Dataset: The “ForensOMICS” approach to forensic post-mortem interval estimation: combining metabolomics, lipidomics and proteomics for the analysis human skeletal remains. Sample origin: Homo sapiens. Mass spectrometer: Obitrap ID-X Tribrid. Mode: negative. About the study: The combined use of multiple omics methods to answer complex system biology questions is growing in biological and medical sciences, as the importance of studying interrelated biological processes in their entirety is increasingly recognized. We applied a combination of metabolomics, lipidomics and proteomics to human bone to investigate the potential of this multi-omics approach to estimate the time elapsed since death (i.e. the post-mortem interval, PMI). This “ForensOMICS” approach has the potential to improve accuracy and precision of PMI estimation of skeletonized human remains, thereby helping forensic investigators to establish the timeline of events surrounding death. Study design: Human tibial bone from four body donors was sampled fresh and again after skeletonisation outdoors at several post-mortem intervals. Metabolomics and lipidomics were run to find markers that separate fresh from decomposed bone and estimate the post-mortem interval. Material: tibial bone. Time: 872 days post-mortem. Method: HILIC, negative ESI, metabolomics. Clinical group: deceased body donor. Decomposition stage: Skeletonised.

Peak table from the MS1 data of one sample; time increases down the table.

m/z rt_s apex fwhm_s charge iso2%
738.533 535 4.9e4 4 - -
1167.934 535 4.0e4 20 - -
832.451 537 5.9e4 22 1 -
545.314 537 4.3e4 29 - -
1045.586 537 4.0e4 6 1 -
797.647 537 2.4e5 6 1 23
1055.616 537 2.1e5 6 1 -
915.630 537 1.9e5 6 1 -
1123.603 537 1.3e5 5 1 28
983.617 537 1.2e5 6 1 41
971.651 537 1.1e5 6 - -
1191.589 537 7.4e4 5 1 -
942.645 537 5.3e4 6 - -
1107.627 537 4.8e4 6 1 -
1119.590 537 4.0e4 7 - -
1061.633 538 2.2e5 6 1 23
972.656 538 1.3e5 9 1 26
644.379 538 4.8e4 33 - -
676.586 538 3.0e5 6 1 -
1129.620 538 1.1e5 5 1 21
666.558 538 9.4e4 4 1 32
874.662 538 9.0e4 5 1 -
909.637 538 7.2e4 6 1 -
1039.639 538 5.3e4 6 1 51
941.632 538 4.8e4 6 - -
931.615 538 4.5e4 7 - -
1197.608 538 4.3e4 5 - -
616.350 539 2.0e5 86 - -
761.570 539 1.6e5 4 1 -
1051.603 539 5.5e4 6 1 45
602.526 540 8.4e4 5 - -
511.174 540 7.0e4 17 - -
870.665 540 6.5e4 5 - -
843.705 540 6.9e4 9 1 -
961.613 541 3.3e5 6 1 17
650.571 541 2.0e5 6 1 -
889.615 541 1.8e5 6 - -
958.605 541 5.5e4 5 1 -
733.439 541 4.9e4 22 - -
771.631 541 2.3e5 5 1 16
1035.618 541 1.7e5 7 1 20
945.637 541 1.1e5 6 1 35
1013.624 541 7.0e4 6 1 37
1165.575 541 6.1e4 6 1 36
734.555 541 5.8e4 6 - -
769.620 541 5.4e4 5 1 -
640.542 541 5.3e4 13 - -
1166.774 541 4.2e4 5 1 -
883.687 542 8.5e4 7 1 25
668.573 542 6.2e4 5 1 -
838.478 542 4.6e4 4 - -
678.597 542 4.5e4 7 1 -
1029.601 542 2.0e5 6 1 17
957.602 542 9.1e4 6 - -
890.618 542 8.8e4 6 1 -
883.619 542 5.5e4 6 1 -
1025.589 542 5.2e4 6 1 51
695.593 542 4.0e4 5 1 -
733.552 543 1.2e5 6 - -
1097.588 543 9.5e4 6 1 -
1103.606 543 7.9e4 7 1 -
735.550 543 4.8e4 9 - -
1018.736 543 1.0e5 5 1 -
726.623 544 8.6e4 5 1 -
716.594 544 4.4e4 5 - -
700.607 545 4.8e4 6 - -
992.722 547 1.9e5 5 1 18
529.460 547 8.6e4 6 1 -
751.408 548 5.7e4 20 1 47
634.518 548 4.4e4 5 1 -
412.121 549 5.4e4 19 - -
939.675 549 4.3e4 3 - -
871.688 550 2.0e5 6 1 -
844.640 551 3.0e5 6 1 49
922.657 551 1.5e5 5 1 -
483.326 551 1.4e5 36 - -
696.612 551 8.0e4 6 - -
727.586 551 6.8e4 7 - -
560.884 551 6.3e4 33 - -
990.645 551 5.6e4 7 1 -
728.590 551 5.6e4 5 - -
626.571 551 5.5e4 6 1 -
686.583 551 5.1e4 6 - -
1036.748 551 1.2e5 5 1 24
896.641 553 2.6e5 5 1 16
1072.709 553 7.5e4 5 1 47
928.677 553 6.9e4 5 - -
849.658 553 4.8e4 4 - -
964.629 554 7.3e4 6 1 -
886.611 554 4.3e4 4 - -
778.563 554 2.6e5 4 1 -
703.597 554 7.4e4 4 1 -
969.645 554 5.8e4 7 1 -
764.453 554 5.7e4 22 1 -
736.552 554 5.4e4 5 - -
1169.949 554 4.5e4 33 1 57
566.901 554 4.4e4 16 - -
612.547 555 1.4e5 5 1 33
901.659 555 1.3e5 5 1 -
861.748 556 7.8e4 14 1 -
